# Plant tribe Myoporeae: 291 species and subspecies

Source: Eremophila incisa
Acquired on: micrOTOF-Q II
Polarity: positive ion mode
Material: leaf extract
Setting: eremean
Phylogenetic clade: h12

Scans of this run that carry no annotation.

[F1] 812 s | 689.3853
328.207 5
327.198 27
299.202 19
296.172 22
295.247 7
295.169 100
268.183 6
267.174 8
131.125 5
131.089 8

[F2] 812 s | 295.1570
173.095 13
149.096 100
131.087 58
121.102 47
121.066 53
107.084 24
105.071 29
93.071 44
91.055 16
79.054 15

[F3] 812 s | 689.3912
328.218 5
327.200 30
313.172 6
300.203 6
299.204 8
296.172 26
295.167 100
267.179 9
239.172 6
131.084 9

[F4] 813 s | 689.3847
345.206 10
328.207 8
327.202 27
299.195 9
297.175 6
296.173 26
295.168 100
267.170 11
121.100 5
121.062 5

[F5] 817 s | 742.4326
381.244 23
380.242 100
363.225 9
362.236 16
346.210 21
345.204 78
331.192 7
313.183 11
219.139 44
131.087 5

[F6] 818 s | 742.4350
381.252 27
380.243 100
363.218 13
362.222 18
346.214 25
345.207 77
331.191 13
313.188 15
220.139 13
219.136 45

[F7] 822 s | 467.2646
288.237 30
287.237 100
199.150 21
187.147 38
163.038 93
146.106 23
145.100 100
131.085 28
127.112 67
109.102 91

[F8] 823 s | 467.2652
287.236 89
187.146 34
163.038 79
159.116 27
145.099 72
143.089 24
131.086 26
127.111 100
109.101 73
105.071 24

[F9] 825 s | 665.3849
334.211 8
333.204 20
317.210 3
316.200 18
315.195 100
287.205 12
269.189 2
220.141 5
219.135 15
175.146 5

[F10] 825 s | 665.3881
334.205 7
333.204 20
317.203 5
316.198 19
315.195 100
288.201 4
287.199 13
220.142 2
219.138 17
175.149 9

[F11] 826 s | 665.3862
334.215 6
333.206 22
317.202 2
316.199 20
315.195 100
288.209 3
287.201 12
220.140 2
219.139 16
175.150 4

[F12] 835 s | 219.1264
174.134 14
173.132 54
145.100 44
133.101 14
131.085 100
119.086 32
117.069 14
105.069 19
93.070 18
79.052 12

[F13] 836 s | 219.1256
173.131 55
145.101 59
131.085 100
119.085 17
117.069 34
105.071 18
93.070 20
91.054 16
81.069 16
67.054 11

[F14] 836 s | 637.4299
601.430 10
583.412 12
556.435 8
555.417 10
301.211 21
283.204 10
220.139 20
219.139 100
174.141 6
173.134 9

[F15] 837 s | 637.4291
601.417 6
583.434 7
556.412 8
555.419 13
301.215 21
245.150 7
220.140 18
219.138 100
201.132 6
173.131 11

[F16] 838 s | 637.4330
601.427 6
584.416 6
583.406 8
555.412 10
301.217 18
283.204 5
245.155 6
220.141 14
219.138 100
173.134 9

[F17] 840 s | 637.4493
601.428 8
583.398 7
565.402 7
556.412 6
555.393 11
301.212 24
220.143 21
219.137 100
173.133 15
109.099 7

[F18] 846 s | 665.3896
334.218 3
333.206 23
317.201 4
316.196 28
315.194 100
288.199 5
287.204 25
220.141 3
219.139 16
175.148 10

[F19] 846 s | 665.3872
334.212 5
333.205 23
317.206 3
316.198 18
315.196 100
288.206 3
287.203 13
220.144 4
219.138 14
175.147 7

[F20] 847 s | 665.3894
334.211 5
333.205 24
317.204 3
316.200 21
315.196 100
288.203 3
287.202 13
220.144 2
219.138 16
175.147 6

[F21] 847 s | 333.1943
287.203 32
219.140 32
187.147 27
175.150 27
173.132 100
145.103 32
133.102 71
131.088 34
119.085 39
105.070 33

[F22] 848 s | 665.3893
334.209 5
333.207 20
317.200 2
316.198 19
315.195 100
288.205 2
287.200 12
220.143 1
219.138 12
175.148 5

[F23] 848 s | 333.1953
287.199 40
219.137 50
175.148 37
173.134 100
147.120 29
145.102 32
133.101 68
131.084 41
105.068 36
95.087 33

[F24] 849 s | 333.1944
219.136 48
175.147 29
173.132 100
147.118 27
133.102 78
131.084 48
119.085 41
117.069 28
105.069 33
95.086 35

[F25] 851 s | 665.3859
334.210 5
333.206 20
317.204 2
316.198 18
315.196 100
288.203 2
287.200 15
220.141 2
219.138 14
175.149 6

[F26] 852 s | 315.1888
173.132 100
147.116 20
145.102 53
133.105 33
131.085 68
119.086 33
117.068 35
105.070 46
95.086 23
93.070 20

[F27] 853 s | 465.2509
283.205 4
166.051 4
165.054 11
148.047 11
147.141 4
147.043 100
143.085 4
127.120 5
119.046 6
109.100 4

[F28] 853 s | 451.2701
269.227 6
185.134 9
165.054 13
159.115 10
148.050 15
147.042 100
145.099 10
131.085 11
105.071 14
95.087 7

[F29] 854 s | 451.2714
269.235 6
199.153 5
165.054 21
157.100 6
148.045 12
147.043 100
145.099 12
119.087 6
105.068 17
95.089 7

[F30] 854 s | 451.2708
269.231 6
213.164 7
185.138 7
165.054 19
148.045 17
147.044 100
145.100 15
131.087 21
119.088 7
105.072 9

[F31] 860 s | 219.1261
173.133 18
145.102 35
132.090 9
131.085 100
119.087 22
118.073 4
117.070 40
105.071 20
93.071 8
91.054 8

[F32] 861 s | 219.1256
173.134 22
145.100 39
132.089 15
131.085 100
119.085 20
117.069 46
105.069 21
93.071 9
91.057 14
81.069 6

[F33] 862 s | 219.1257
173.132 24
146.103 6
145.102 33
132.092 8
131.085 100
119.086 19
117.069 44
105.070 17
93.070 11
91.055 14

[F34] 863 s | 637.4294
583.416 6
556.423 4
555.409 9
301.214 9
299.201 4
245.150 5
220.138 14
219.138 100
173.132 13
131.084 5

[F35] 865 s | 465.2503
302.218 20
301.216 90
283.207 19
165.057 26
159.117 28
147.044 82
146.104 13
145.101 100
131.085 22
105.070 15

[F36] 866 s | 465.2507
302.223 21
301.216 79
205.120 12
165.054 30
159.118 32
147.044 59
145.100 100
131.086 23
109.101 15
105.069 23

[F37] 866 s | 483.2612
301.226 11
285.225 14
195.067 12
178.058 23
177.055 100
163.039 51
147.044 14
145.103 12
119.087 10
105.067 12

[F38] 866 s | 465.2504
302.221 13
301.216 89
165.058 16
159.117 24
148.047 16
147.043 81
145.101 100
131.084 20
105.070 19
95.085 15

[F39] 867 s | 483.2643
285.221 18
181.053 12
178.058 13
177.054 100
164.044 8
163.039 58
147.044 12
145.099 10
145.028 9
105.072 15

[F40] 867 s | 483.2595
303.232 10
285.223 18
181.048 18
178.059 16
177.055 100
164.043 9
163.039 76
159.114 11
147.045 15
145.097 13

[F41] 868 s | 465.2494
302.215 15
301.216 59
199.144 12
165.053 22
159.119 20
147.043 56
146.104 11
145.100 100
133.100 13
131.088 15

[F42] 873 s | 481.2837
269.229 6
195.065 16
178.056 17
177.053 100
147.043 45
145.100 11
145.028 9
143.086 7
105.069 7
95.085 5

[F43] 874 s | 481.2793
269.217 5
195.066 10
185.133 5
178.059 12
177.054 100
163.041 6
147.044 19
145.100 5
145.027 6
81.070 4

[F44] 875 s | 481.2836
195.064 12
185.134 4
178.058 11
177.055 100
157.103 3
147.046 10
145.102 4
145.027 6
105.071 6
81.070 4

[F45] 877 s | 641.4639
322.245 3
321.242 23
304.235 24
303.232 100
285.218 3
276.241 5
275.234 32
257.228 7
145.101 3
127.112 5

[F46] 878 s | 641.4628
322.247 4
321.243 17
305.236 2
304.234 21
303.231 100
285.219 4
276.241 5
275.236 26
257.227 7
127.111 5

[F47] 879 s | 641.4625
322.248 4
321.242 18
304.236 20
303.232 100
285.222 3
276.241 5
275.238 25
257.226 6
247.167 1
127.111 6

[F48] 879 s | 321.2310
159.118 47
147.117 65
145.101 61
133.101 76
131.086 48
127.112 97
119.085 74
109.101 100
107.085 43
81.070 53

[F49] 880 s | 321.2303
257.225 51
147.118 56
145.100 53
133.101 76
131.084 55
127.111 92
119.086 76
109.101 100
95.085 42
81.069 53

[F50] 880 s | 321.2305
257.225 48
147.117 69
145.102 57
133.101 79
131.085 51
127.111 96
119.085 80
109.101 100
95.086 43
81.069 57

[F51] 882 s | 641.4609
322.244 4
321.243 16
305.239 2
304.235 19
303.232 100
285.220 3
276.240 5
275.237 28
257.228 5
127.112 6

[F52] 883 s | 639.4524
605.463 2
322.242 3
321.241 20
304.232 11
303.232 100
285.218 4
276.240 4
275.237 25
257.227 5
127.112 5

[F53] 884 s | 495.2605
301.211 7
195.065 8
178.057 11
177.055 100
159.114 8
147.041 8
145.103 18
145.025 8
131.082 4
105.076 5

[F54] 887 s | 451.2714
287.237 94
213.166 23
187.149 27
165.054 31
159.117 40
147.045 64
145.101 100
127.112 76
109.101 82
105.069 32

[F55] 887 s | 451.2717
287.235 85
199.147 24
165.056 24
159.117 37
147.044 96
145.101 100
143.086 25
127.112 80
109.101 93
105.068 30

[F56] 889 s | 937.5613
599.306 5
469.292 5
452.285 47
451.502 6
451.281 100
287.240 11
269.227 9
147.041 10
145.099 7
141.121 6

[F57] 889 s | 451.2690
288.241 30
287.236 96
187.146 31
165.055 36
159.116 32
147.047 58
145.101 100
127.112 79
109.101 83
105.070 26

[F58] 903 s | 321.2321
275.235 32
257.231 31
147.118 48
145.101 90
133.103 100
131.087 41
119.086 40
107.086 38
105.070 42
95.087 26

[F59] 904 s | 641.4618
605.459 3
322.244 6
321.242 21
305.246 3
304.238 20
303.233 100
285.221 4
276.239 5
275.237 26
257.227 6

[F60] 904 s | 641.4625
322.246 5
321.242 17
305.236 2
304.236 22
303.232 100
285.224 2
276.240 5
275.238 24
257.224 5
145.100 2
